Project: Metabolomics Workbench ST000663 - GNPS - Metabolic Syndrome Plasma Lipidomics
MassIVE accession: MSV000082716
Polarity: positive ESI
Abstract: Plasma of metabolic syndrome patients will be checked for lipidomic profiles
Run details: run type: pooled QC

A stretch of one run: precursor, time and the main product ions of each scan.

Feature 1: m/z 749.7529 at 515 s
749.756 999
747.082 62
689.504 120
647.557 174
632.600 172
607.401 169
413.260 162
391.276 135
369.355 175
341.084 126
321.213 41
319.190 122
184.072 294
102.129 634

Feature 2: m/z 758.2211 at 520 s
758.220 999
503.107 118
429.089 85
415.034 50
400.986 7
359.029 13
355.068 54
341.017 76
326.969 10
299.060 26
295.103 6
281.050 129
221.083 27
207.031 9
184.072 5
147.064 8

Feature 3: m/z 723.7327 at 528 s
723.733 999
721.200 35
721.174 35
706.503 398
681.500 11
663.479 89
663.457 11
663.445 44
636.626 87
636.304 22
618.625 126
618.599 78
608.581 21
580.337 10
551.309 20
118.139 14
89.058 16
88.113 276
59.062 49

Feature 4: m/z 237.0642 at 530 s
219.089 43
219.069 22
219.053 63
219.017 63
195.954 45
195.035 303
177.046 96
177.005 64
159.032 254
158.997 486
134.980 33
116.990 41
116.983 79
116.967 240
114.951 32
98.976 999
88.936 21
88.113 31
71.952 33
54.988 41

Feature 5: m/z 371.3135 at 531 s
371.314 302
354.222 66
311.118 71
292.878 95
268.976 999
268.258 58
266.984 125
266.959 25
258.300 24
251.014 24
241.187 47
207.982 22
194.958 100
184.960 144
166.952 234
164.956 48
129.057 91
111.045 60
88.110 67
83.052 37
59.063 129

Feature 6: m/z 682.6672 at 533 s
682.668 999
665.459 149
664.659 483
646.642 62
609.398 36
608.377 11
580.333 13
577.512 18
553.339 24
549.490 10
521.455 31
497.266 21
496.268 13
465.396 19
409.326 21
383.312 44
354.371 10
346.329 19
328.321 35
310.309 47
292.300 22

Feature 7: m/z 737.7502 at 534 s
737.745 999
720.586 258
720.532 48
720.502 26
719.628 13
719.579 13
702.573 363
684.569 46
677.455 17
650.642 140
640.566 20
640.542 12
640.519 16
638.655 39
632.654 37
632.627 175
620.635 16
614.621 44
579.549 12
579.521 29
573.265 15
450.287 84
449.308 21
449.287 17
432.291 23
432.276 30
431.284 52
413.261 15
278.288 22
264.268 38
210.986 14
195.997 16
194.996 56
184.074 11
179.001 55
88.113 300

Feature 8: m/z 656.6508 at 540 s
656.649 999
654.537 17
639.443 31
639.412 38
638.638 29
621.597 16
621.459 12
621.432 60
597.394 8
591.372 89
551.495 15
549.286 8
495.442 77
467.415 30
467.392 10
439.380 160
411.349 37
383.328 6
383.310 21
327.058 20
325.043 20
309.048 35
281.013 16
266.167 11
264.269 8

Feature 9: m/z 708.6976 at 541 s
708.697 999
691.549 98
691.473 34
673.532 11
655.623 44
649.541 22
603.543 42
593.590 31
575.491 41
411.349 9
409.325 71
149.028 10
102.126 17
88.112 12
59.063 119

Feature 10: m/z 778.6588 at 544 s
778.656 759
761.629 272
760.643 23
743.619 999
731.596 29
725.610 44
507.329 38
491.339 194
489.325 30
479.303 49
473.328 147
461.287 36
253.036 21
239.057 27
237.042 94
221.048 106
209.010 24
193.016 24

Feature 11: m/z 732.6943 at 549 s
732.697 999
730.321 7
715.572 11
697.467 28
686.230 6
647.565 5
617.595 12
463.374 9
445.115 8
431.088 9
355.069 7
184.075 19
88.113 160

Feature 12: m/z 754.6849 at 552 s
754.682 999
737.597 64
737.525 64
737.507 56
696.643 39
676.686 23
523.474 47
392.287 12
391.293 23
346.269 22
89.115 11
88.113 355

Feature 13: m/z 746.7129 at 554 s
746.713 999
686.428 10
184.072 77
102.128 219

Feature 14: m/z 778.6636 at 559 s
778.656 776
761.631 264
760.652 34
743.619 999
731.583 56
725.612 56
507.333 33
491.339 200
489.325 44
479.303 46
473.329 159
461.292 33
253.037 24
239.056 24
237.042 97
221.047 115
209.011 34

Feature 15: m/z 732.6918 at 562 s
732.697 999
730.339 11
715.632 12
715.523 24
697.490 6
679.462 8
635.439 17
617.591 21
555.419 7
367.326 12
184.072 25
88.113 151

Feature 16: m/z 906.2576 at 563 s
906.256 999
889.235 16
651.139 9
577.126 9
503.107 20
489.062 6
429.088 171
415.033 6
400.986 8
369.126 7
359.030 8
355.070 116
341.017 49
299.058 8
295.103 12
281.051 30
266.996 5
239.095 6
221.084 27

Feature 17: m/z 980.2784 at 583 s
980.276 999
963.774 9
963.731 101
963.274 7
963.252 6
962.828 7
947.208 5
944.797 7
926.795 6
655.485 7
503.106 92
429.089 102
415.040 12
369.124 7
359.027 7
355.069 69
341.019 35
326.971 5
299.062 16
295.103 12
291.230 10
281.051 48
221.083 32
207.033 9

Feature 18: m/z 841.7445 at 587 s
841.732 999
794.553 188
794.520 49
783.609 81
776.546 444
764.503 432
737.437 31
550.526 95
523.260 40
446.121 49
445.119 116
430.094 12
429.092 90
415.026 35
372.092 89
371.101 279
356.074 131
355.069 338
341.018 107
297.082 150
285.011 20
281.050 121
266.999 85
223.061 52

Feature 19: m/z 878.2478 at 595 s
878.251 999
445.117 292
429.086 279
371.103 560
355.067 561
341.019 118
299.058 18
297.077 73
281.051 190
266.990 81
225.048 32
223.064 90

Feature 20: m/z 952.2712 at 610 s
952.276 999
916.850 47
893.598 138
890.051 184
880.735 137
845.526 134
503.112 69
445.143 98
445.118 293
429.099 192
429.077 160
371.119 208
371.095 416
355.069 581
341.012 256
299.063 80
281.051 388
266.996 76
263.242 100
225.045 69
223.064 69

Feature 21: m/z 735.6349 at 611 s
735.645 999
628.272 143
610.253 94
184.068 155
59.064 175

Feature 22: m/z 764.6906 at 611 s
764.685 999
579.518 88
413.255 25
102.127 316
88.112 418

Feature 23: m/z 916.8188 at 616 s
851.504 251
839.490 999
797.579 730
749.431 236
88.112 555
59.064 563

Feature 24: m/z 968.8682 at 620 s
951.808 258
951.766 215
951.728 429
903.749 627
599.536 102
291.225 95
88.112 999

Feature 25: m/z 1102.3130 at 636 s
1102.316 999
623.078 30
503.115 41
447.115 51
446.115 13
445.119 118
431.091 88
430.084 100
429.087 122
373.103 23
372.104 128
371.101 224
358.074 103
357.072 129
356.072 83
355.078 234
355.052 11
344.017 45
341.015 78
299.069 26
297.079 31
281.057 30
266.996 30
221.084 47
149.047 9

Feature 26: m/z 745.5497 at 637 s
745.540 999
728.542 10
685.278 10
377.189 23
369.352 188
335.191 62
317.176 359
184.074 42
159.119 10
147.114 24

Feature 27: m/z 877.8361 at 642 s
860.766 49
606.556 26
605.543 25
604.536 999
603.531 403
580.537 479
579.531 244
578.521 716
577.517 396
576.505 523
575.503 270

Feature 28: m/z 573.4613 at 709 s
573.465 999
513.257 37
513.218 12
513.193 37
513.113 75
453.184 47
415.273 84
413.262 22
253.983 39
183.192 93
182.188 78
88.112 21
59.063 274

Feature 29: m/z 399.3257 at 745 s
399.323 999
382.399 32
382.373 20
382.253 14
381.314 205
380.919 41
356.979 77
353.320 16
339.153 58
339.051 20
338.967 569
336.960 14
320.950 13
301.139 16
299.161 69
296.293 24
279.057 18
278.968 28
274.974 67
269.188 12
256.964 240
234.906 14
199.071 16
180.977 14
175.109 24
173.096 40
123.116 12
102.129 13
98.976 15
88.114 20

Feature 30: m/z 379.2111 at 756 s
379.211 232
319.190 47
319.008 47
318.980 213
300.891 241
298.016 23
292.948 68
276.975 22
276.966 88
275.011 132
274.976 175
258.964 777
257.964 85
256.997 64
256.964 159
249.078 42
232.972 121
232.958 30
214.955 999
196.943 56
172.943 96
154.932 99
149.022 493
98.975 26
88.114 25

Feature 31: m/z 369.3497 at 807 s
369.351 459
334.277 34
327.081 48
311.125 69
266.979 999
249.040 36
192.959 85
182.963 115
164.954 235
161.131 23
88.112 22

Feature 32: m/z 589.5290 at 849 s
589.522 999
553.111 48
529.172 142
529.084 142
413.275 125
413.257 125
59.063 483

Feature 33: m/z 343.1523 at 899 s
326.301 166
283.029 52
283.004 77
282.965 335
264.955 75
261.107 149
240.231 761
239.001 95
238.974 190
222.998 69
199.024 97
196.926 118
181.013 52
180.977 62
163.074 999
105.035 260
88.114 137
80.950 69
59.062 59

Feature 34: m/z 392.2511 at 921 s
280.162 64
279.158 28
168.037 57
167.033 119
150.026 503
149.023 999
113.132 23
71.087 34
57.073 22

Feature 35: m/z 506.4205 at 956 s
489.237 51
116.144 999
102.127 70
88.113 345

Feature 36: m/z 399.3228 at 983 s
399.323 999
382.363 19
381.314 180
363.306 11
356.980 92
353.310 11
339.160 60
339.117 11
338.967 541
299.163 48
296.295 24
279.054 25
274.976 53
256.963 177
199.072 29
180.980 21
173.093 48
159.113 13
102.128 22
98.975 15
88.114 27

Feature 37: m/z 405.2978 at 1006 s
388.370 400
388.318 206
388.302 137
387.316 297
370.361 134
369.263 178
361.002 254
345.254 119
345.180 259
345.072 237
344.976 205
326.957 126
323.119 240
302.991 121
302.942 374
301.003 242
300.937 121
298.984 120
284.960 157
284.948 176
282.045 117
278.221 116
277.045 116
264.950 132
259.033 346
258.952 261
257.006 167
256.969 167
241.022 297
240.904 144
236.947 197
214.256 127
198.995 123
182.993 118
164.958 157
149.022 999

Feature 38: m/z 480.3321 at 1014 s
480.334 123
463.376 54
445.355 53
297.083 38
281.047 70
223.065 35
102.128 36
89.116 323
88.113 999

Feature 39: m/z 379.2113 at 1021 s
379.207 296
336.879 83
319.055 121
319.015 101
318.993 181
300.895 59
276.974 187
276.954 56
275.007 224
274.977 75
259.026 54
258.967 535
258.943 136
257.970 36
257.009 54
256.966 388
256.885 72
232.965 180
214.953 999
196.941 32
172.945 111
154.930 49
149.023 433
113.132 24
102.130 23
101.058 34
98.975 45
88.115 21

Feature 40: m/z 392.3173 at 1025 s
280.162 62
279.159 33
168.037 64
167.034 126
150.027 500
149.023 999
113.133 23
71.087 33
57.073 23
